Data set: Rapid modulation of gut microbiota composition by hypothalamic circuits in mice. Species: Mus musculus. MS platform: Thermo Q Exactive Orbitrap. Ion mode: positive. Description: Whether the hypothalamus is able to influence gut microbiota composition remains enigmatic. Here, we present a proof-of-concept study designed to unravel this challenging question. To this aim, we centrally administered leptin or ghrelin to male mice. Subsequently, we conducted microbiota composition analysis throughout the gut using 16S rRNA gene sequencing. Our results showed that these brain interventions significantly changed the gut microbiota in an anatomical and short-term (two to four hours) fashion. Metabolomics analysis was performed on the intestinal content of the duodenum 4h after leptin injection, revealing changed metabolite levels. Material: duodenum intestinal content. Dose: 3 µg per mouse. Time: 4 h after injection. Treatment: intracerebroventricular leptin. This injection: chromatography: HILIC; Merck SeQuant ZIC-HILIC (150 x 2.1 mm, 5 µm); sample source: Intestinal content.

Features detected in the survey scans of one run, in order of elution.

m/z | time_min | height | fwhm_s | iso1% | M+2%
313.9606 | 20.45 | 5.1e4 | 38 | - | -
209.0427 | 20.45 | 3.4e4 | 38 | - | -
181.0284 | 20.50 | 6.6e5 | 42 | 7 | -
125.9859 | 20.50 | 2.2e5 | 45 | - | -
102.0339 | 20.50 | 1.6e5 | 39 | - | -
227.0338 | 20.50 | 1.5e5 | 38 | - | -
122.5470 | 20.50 | 1.1e5 | 35 | - | -
213.0182 | 20.50 | 6.0e4 | 35 | - | -
121.0841 | 20.50 | 5.8e4 | 87 | - | -
207.9893 | 20.50 | 5.8e4 | 45 | - | -
200.0230 | 20.50 | 3.8e4 | 32 | - | -
241.0494 | 20.50 | 3.6e4 | 26 | - | -
224.9713 | 20.50 | 3.4e4 | 42 | - | -
140.0015 | 20.56 | 5.7e4 | 38 | - | -
244.0352 | 20.56 | 3.9e4 | 42 | - | -
208.0393 | 20.61 | 4.7e5 | 38 | - | -
225.0294 | 20.61 | 3.5e5 | 51 | - | -
193.9737 | 20.61 | 2.9e5 | 48 | - | -
312.9425 | 20.61 | 7.2e4 | 35 | - | -
296.9705 | 20.61 | 7.2e4 | 32 | - | -
139.0179 | 20.61 | 7.1e4 | 45 | - | -
251.9901 | 20.61 | 6.9e4 | 42 | - | -
129.1385 | 20.61 | 4.8e4 | 19 | - | -
255.9438 | 20.61 | 4.6e4 | 35 | - | -
105.0740 | 20.61 | 4.1e4 | 184 | - | -
310.3100 | 20.61 | 3.6e4 | 283 | - | -
213.1232 | 20.61 | 3.6e4 | 187 | - | -
172.1080 | 20.61 | 3.6e4 | 90 | - | -
302.9139 | 20.61 | 3.3e4 | 19 | - | -
662.5715 | 20.66 | 6.0e4 | 604 | - | -
144.9821 | 20.72 | 1.3e6 | 100 | - | -
184.0029 | 20.72 | 2.4e5 | 51 | - | -
186.0186 | 20.72 | 9.9e4 | 48 | - | -
210.9637 | 20.72 | 9.0e4 | 58 | - | -
268.9803 | 20.72 | 8.6e4 | 68 | - | -
220.9345 | 20.72 | 6.9e4 | 38 | - | -
329.9328 | 20.72 | 3.9e4 | 38 | - | -
237.9244 | 20.72 | 3.9e4 | 58 | - | -
170.1175 | 20.72 | 3.8e4 | 546 | - | -
222.9985 | 20.72 | 3.4e4 | 54 | - | -
114.0625 | 20.77 | 2.1e5 | 58 | - | -
83.0656 | 20.77 | 5.2e4 | 58 | - | -
203.0087 | 20.77 | 4.1e4 | 61 | - | -
202.1437 | 20.77 | 3.1e4 | 167 | - | -
155.0926 | 20.82 | 6.2e4 | 29 | - | -
241.9614 | 20.82 | 4.4e4 | 64 | - | -
134.1062 | 20.88 | 3.5e4 | 29 | - | -
217.1545 | 20.93 | 3.6e4 | 64 | - | -
110.0600 | 20.98 | 1.0e5 | 13 | - | -
137.1035 | 21.04 | 3.4e4 | 129 | - | -
294.2269 | 21.14 | 3.1e4 | 32 | - | -
130.1590 | 21.20 | 9.3e5 | 193 | - | -
104.0706 | 21.20 | 8.0e5 | 97 | - | -
141.1134 | 21.20 | 4.7e5 | 273 | - | -
110.0600 | 21.20 | 1.3e5 | 52 | - | -
409.3135 | 21.20 | 3.2e4 | 58 | - | -
150.0583 | 21.25 | 7.6e5 | 16 | - | -
506.4924 | 21.31 | 3.2e4 | 283 | - | -
238.0991 | 21.36 | 6.1e4 | 511 | - | -
76.0394 | 21.47 | 1.1e6 | 32 | - | -
388.3053 | 21.52 | 5.9e4 | 302 | - | -
172.1524 | 21.57 | 4.6e4 | 222 | - | -
128.1433 | 21.57 | 3.1e4 | 71 | - | -
114.0333 | 21.63 | 8.4e4 | 154 | - | -
134.0634 | 21.63 | 3.7e4 | 562 | - | -
95.0240 | 21.63 | 3.7e4 | 389 | - | -
369.2630 | 21.63 | 3.4e4 | 418 | - | -
215.9797 | 21.63 | 3.2e4 | 138 | - | -
132.1071 | 21.63 | 3.1e4 | 36 | - | -
83.0578 | 21.68 | 3.6e5 | 39 | - | -
118.0661 | 21.68 | 2.5e5 | 16 | - | -
126.0914 | 21.68 | 7.3e4 | 39 | - | -
112.0393 | 21.68 | 4.9e4 | 93 | - | -
199.1077 | 21.68 | 4.4e4 | 421 | - | -
121.0760 | 21.68 | 4.0e4 | 19 | - | -
172.0967 | 21.68 | 3.5e4 | 87 | - | -
179.1179 | 21.68 | 3.3e4 | 36 | - | -
129.1046 | 21.68 | 3.2e4 | 52 | - | -
638.5717 | 21.74 | 9.4e4 | 511 | - | -
114.0346 | 21.74 | 5.7e4 | 61 | - | -
96.9218 | 21.74 | 3.9e4 | 161 | - | -
663.5738 | 21.74 | 3.7e4 | 58 | - | -
72.0809 | 21.79 | 9.5e5 | 32 | 4 | -
298.2738 | 21.95 | 3.1e4 | 29 | - | -
100.0757 | 22.22 | 1.8e6 | 19 | - | -
110.0600 | 22.22 | 1.3e5 | 42 | - | -
118.0663 | 22.27 | 8.5e4 | 45 | - | -
155.0751 | 22.27 | 4.0e4 | 29 | - | -
76.0394 | 22.33 | 1.1e6 | 231 | - | -
230.2113 | 22.33 | 3.4e4 | 466 | - | -
114.0622 | 22.38 | 2.2e5 | 116 | - | -
81.0424 | 22.38 | 9.9e4 | 206 | - | -
180.9897 | 22.38 | 8.8e4 | 235 | - | -
396.3104 | 22.38 | 4.6e4 | 552 | - | -
174.1350 | 22.38 | 4.5e4 | 13 | - | -
218.9809 | 22.38 | 4.0e4 | 113 | - | -
376.3413 | 22.38 | 3.9e4 | 534 | - | -
150.1277 | 22.38 | 3.4e4 | 306 | - | -
186.0761 | 22.43 | 3.1e4 | 151 | - | -
144.9822 | 22.49 | 1.2e6 | 16 | - | -
